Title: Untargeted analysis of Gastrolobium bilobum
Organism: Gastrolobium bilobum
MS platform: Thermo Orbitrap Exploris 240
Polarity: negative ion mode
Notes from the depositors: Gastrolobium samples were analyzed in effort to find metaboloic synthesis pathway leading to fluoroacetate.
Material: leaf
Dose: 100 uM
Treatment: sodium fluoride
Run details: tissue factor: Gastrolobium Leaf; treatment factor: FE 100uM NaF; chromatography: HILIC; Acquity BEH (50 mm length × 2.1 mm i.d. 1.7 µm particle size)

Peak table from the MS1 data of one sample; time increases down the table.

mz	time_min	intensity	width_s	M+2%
227.059	1.82	8.2e4	4	-
503.079	1.82	7.1e4	2	-
368.093	1.82	5.7e4	1	-
587.040	1.82	5.4e4	1	-
226.996	1.82	5.5e5	4	-
330.119	1.82	4.7e5	1	-
435.091	1.82	3.8e5	1	-
366.096	1.82	2.0e5	1	-
444.112	1.82	8.9e4	1	-
234.832	1.82	8.8e4	15	-
513.034	1.82	8.8e4	2	-
233.936	1.82	6.7e4	2	-
236.005	1.82	6.6e4	3	-
550.141	1.82	5.8e4	1	-
571.066	1.82	5.5e4	1	-
367.907	1.82	5.3e4	2	-
229.937	1.82	1.8e5	4	-
244.985	1.82	1.7e5	8	-
210.931	1.82	1.1e5	3	-
227.077	1.82	8.5e4	1	-
208.986	1.82	1.7e5	4	-
99.009	1.82	1.6e5	3	-
217.048	1.82	1.0e5	1	-
163.061	1.82	8.3e4	3	-
176.949	1.82	7.0e4	2	-
226.012	1.82	5.5e4	4	-
181.072	1.83	1.2e5	1	-
254.015	1.83	1.1e5	3	-
355.125	1.83	7.2e4	2	-
287.002	1.83	6.8e4	3	-
171.030	1.83	5.2e4	1	-
138.056	1.83	5.2e4	1	-
93.008	1.83	5.4e5	7	-
129.019	1.83	2.6e5	1	-
237.025	1.83	1.7e5	2	-
305.013	1.83	1.4e5	5	-
160.007	1.83	1.4e5	1	-
66.010	1.83	9.2e4	2	-
481.096	1.83	4.8e5	1	-
232.932	1.83	3.5e5	3	-
182.046	1.83	2.8e5	1	-
233.930	1.83	1.1e5	4	-
371.098	1.83	1.0e5	2	-
497.070	1.83	9.8e4	2	-
117.019	1.83	6.2e4	7	-
184.984	1.83	5.4e4	8	-
174.017	1.83	5.3e4	1	-
187.942	1.83	3.5e5	3	-
204.034	1.83	9.2e4	1	-
362.073	1.83	7.9e4	1	-
549.084	1.83	7.5e4	2	-
337.051	1.83	7.0e4	1	-
299.077	1.84	2.5e5	1	-
137.024	1.84	6.1e4	2	-
68.996	1.84	2.5e5	1	-
188.056	1.84	2.3e5	2	-
335.054	1.84	1.9e5	2	-
174.077	1.84	1.8e5	2	-
155.010	1.84	1.7e5	1	-
138.860	1.84	1.4e5	9	-
367.064	1.84	8.6e4	2	-
289.060	1.84	4.1e5	1	30
219.077	1.84	2.2e5	1	-
316.079	1.84	1.9e5	1	-
222.098	1.84	1.4e5	1	-
223.064	1.84	6.7e4	2	-
287.065	1.84	5.6e4	1	-
355.104	1.84	4.4e5	1	-
267.109	1.84	1.7e5	1	-
268.104	1.84	1.5e5	1	-
431.098	1.84	1.2e5	1	-
258.075	1.84	1.0e5	1	-
423.091	1.84	9.9e4	1	-
367.076	1.84	9.8e4	1	-
401.109	1.84	7.7e4	1	-
285.094	1.84	5.7e4	1	-
221.067	1.85	9.2e4	2	-
202.074	1.85	8.8e4	7	-
337.075	1.85	8.4e4	1	-
357.140	1.85	5.9e4	1	-
269.088	1.85	6.3e5	1	-
331.080	1.85	3.7e5	1	34
409.096	1.85	2.9e5	1	-
259.059	1.85	2.4e5	1	-
295.104	1.85	2.4e5	1	-
149.046	1.85	1.1e5	2	-
174.954	1.85	1.1e5	6	-
142.999	1.85	8.0e4	5	-
286.078	1.85	7.8e4	1	-
397.075	1.85	7.6e4	1	-
261.056	1.85	6.6e4	1	-
325.093	1.85	2.3e5	1	-
329.088	1.85	1.8e5	1	-
375.094	1.85	1.0e5	1	-
393.080	1.85	7.3e4	1	-
358.099	1.85	2.4e5	1	-
286.951	1.86	9.3e4	3	-
254.906	1.86	5.7e4	4	-
112.015	1.86	5.6e4	19	-
172.958	1.86	5.3e5	8	-
